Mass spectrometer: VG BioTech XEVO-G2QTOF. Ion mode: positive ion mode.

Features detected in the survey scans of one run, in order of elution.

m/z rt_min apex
199.171 7.94 1.6e2
131.530 7.94 1.5e2
130.967 7.94 1.4e2
156.993 7.94 1.4e2
276.115 7.94 1.3e2
517.336 7.95 3.0e2
125.095 7.95 2.8e2
170.086 7.95 1.7e2
296.624 7.95 1.9e2
980.511 7.95 1.5e2
979.507 7.95 1.4e2
85.075 7.95 1.3e2
160.094 7.95 1.3e2
297.117 7.96 3.6e2
489.309 7.96 3.5e2
213.182 7.96 2.5e2
417.244 7.96 1.8e2
190.958 7.96 1.7e2
510.239 7.97 2.3e2
123.078 7.97 1.8e2
156.986 7.97 1.5e2
186.982 7.97 1.4e2
195.995 7.97 1.3e2
275.612 7.98 3.1e2
149.932 7.98 2.2e2
297.239 7.98 1.5e2
296.123 7.98 3.1e2
517.343 7.98 2.8e2
979.487 7.98 1.9e2
140.996 7.98 1.5e2
169.980 7.99 1.5e2
163.040 8.00 2.8e2
156.990 8.00 2.4e2
169.975 8.00 1.4e2
489.290 8.00 1.3e2
153.133 8.00 1.3e2
437.263 8.00 1.6e2
148.059 8.00 1.4e2
101.071 8.00 1.3e2
213.187 8.01 1.4e2
509.242 8.01 1.6e2
186.980 8.01 2.4e2
223.988 8.02 2.1e2
114.015 8.02 1.5e2
113.017 8.04 3.6e2
110.019 8.04 3.2e2
94.045 8.04 2.9e2
147.930 8.04 2.2e2
130.966 8.04 1.8e2
213.184 8.04 1.8e2
188.959 8.04 1.6e2
128.951 8.05 1.7e2
281.244 8.05 2.3e2
295.231 8.05 2.3e2
293.211 8.05 1.2e2
110.022 8.06 2.0e2
171.994 8.06 1.3e2
251.203 8.06 1.5e2
182.985 8.06 1.4e2
223.992 8.07 1.6e2
269.211 8.07 1.2e2
190.961 8.07 2.0e2
169.978 8.07 1.5e2
213.188 8.07 1.5e2
190.953 8.08 1.3e2
295.225 8.09 2.0e2
225.186 8.09 1.4e2
195.996 8.09 2.5e2
186.980 8.09 2.5e2
158.001 8.10 2.8e2
199.171 8.10 2.6e2
139.988 8.11 3.2e2
130.009 8.11 2.1e2
115.965 8.11 1.2e2
158.958 8.11 2.5e2
129.126 8.11 2.4e2
171.151 8.11 1.4e2
111.117 8.11 1.3e2
188.959 8.11 1.2e2
90.508 8.12 3.1e2
281.249 8.12 2.6e2
157.997 8.12 1.9e2
105.033 8.12 1.3e2
141.981 8.12 1.2e2
156.988 8.12 2.3e2
223.993 8.12 1.6e2
129.129 8.13 3.4e2
184.081 8.13 2.4e2
269.190 8.13 1.5e2
227.198 8.13 1.5e2
142.122 8.13 1.2e2
437.270 8.13 1.7e2
295.228 8.14 1.5e2
158.004 8.14 2.6e2
130.050 8.14 1.9e2
91.504 8.14 1.9e2
153.128 8.15 1.9e2
449.231 8.15 1.6e2
195.997 8.15 1.6e2
149.934 8.15 1.3e2
113.017 8.15 3.0e2
156.992 8.15 2.4e2
183.079 8.16 3.3e2
269.194 8.16 2.0e2
500.338 8.16 1.3e2
186.987 8.16 2.7e2
110.019 8.16 2.5e2
182.966 8.16 1.9e2
165.983 8.16 1.5e2
438.265 8.16 1.3e2
295.226 8.16 1.6e2
213.186 8.16 1.6e2
437.272 8.17 2.9e2
111.518 8.17 2.7e2
227.203 8.17 1.7e2
223.988 8.17 1.7e2
288.125 8.17 1.5e2
419.267 8.17 1.4e2
437.265 8.17 2.4e2
435.250 8.17 1.8e2
283.173 8.17 1.7e2
435.263 8.17 1.5e2
514.322 8.17 1.4e2
470.284 8.17 1.3e2
265.158 8.17 1.3e2
112.520 8.18 2.6e2
491.212 8.18 1.4e2
498.321 8.18 1.6e2
158.004 8.19 3.7e2
186.982 8.19 2.3e2
453.268 8.19 2.1e2
101.071 8.19 1.3e2
188.957 8.22 2.4e2
215.181 8.22 1.6e2
169.975 8.22 1.4e2
130.009 8.22 1.3e2
158.965 8.22 3.0e2
281.250 8.23 3.0e2
148.059 8.23 2.3e2
233.190 8.23 2.2e2
140.994 8.23 1.6e2
90.509 8.23 2.1e2
199.171 8.23 2.0e2
130.051 8.24 2.0e2
186.958 8.24 1.6e2
211.166 8.24 1.3e2
110.019 8.24 3.1e2
251.201 8.24 1.8e2
128.949 8.24 1.4e2
156.988 8.24 1.4e2
182.958 8.25 1.3e2
281.243 8.25 2.5e2
195.995 8.25 1.4e2
190.959 8.26 1.6e2
186.984 8.26 2.2e2
143.957 8.26 1.2e2
279.230 8.27 2.5e2
186.977 8.27 1.4e2
148.061 8.27 1.4e2
91.501 8.28 1.6e2
142.123 8.28 1.9e2
223.985 8.28 1.6e2
115.964 8.28 1.2e2
171.101 8.29 1.6e2
199.166 8.29 1.3e2
148.062 8.30 1.3e2
293.211 8.31 1.5e2
285.186 8.31 1.4e2
91.504 8.31 1.8e2
186.979 8.32 3.0e2
188.954 8.32 2.0e2
297.249 8.32 1.6e2
153.129 8.32 1.6e2
190.957 8.32 2.5e2
111.115 8.32 2.1e2
213.186 8.32 1.7e2
141.981 8.33 2.7e2
281.248 8.34 3.2e2
130.052 8.34 1.7e2
297.239 8.34 1.5e2
199.170 8.34 2.8e2
295.224 8.34 1.7e2
163.038 8.34 2.7e2
223.991 8.34 1.4e2
90.503 8.35 3.1e2
110.019 8.35 2.5e2
188.961 8.35 2.2e2
156.988 8.35 2.1e2
186.954 8.35 1.3e2
111.118 8.35 2.8e2
169.090 8.35 1.3e2
190.962 8.36 1.4e2
139.987 8.36 3.9e2
131.533 8.36 2.4e2
112.519 8.39 3.8e2
128.952 8.39 1.5e2
113.017 8.39 3.4e2
186.958 8.39 1.3e2
182.961 8.40 1.6e2
114.015 8.40 1.5e2
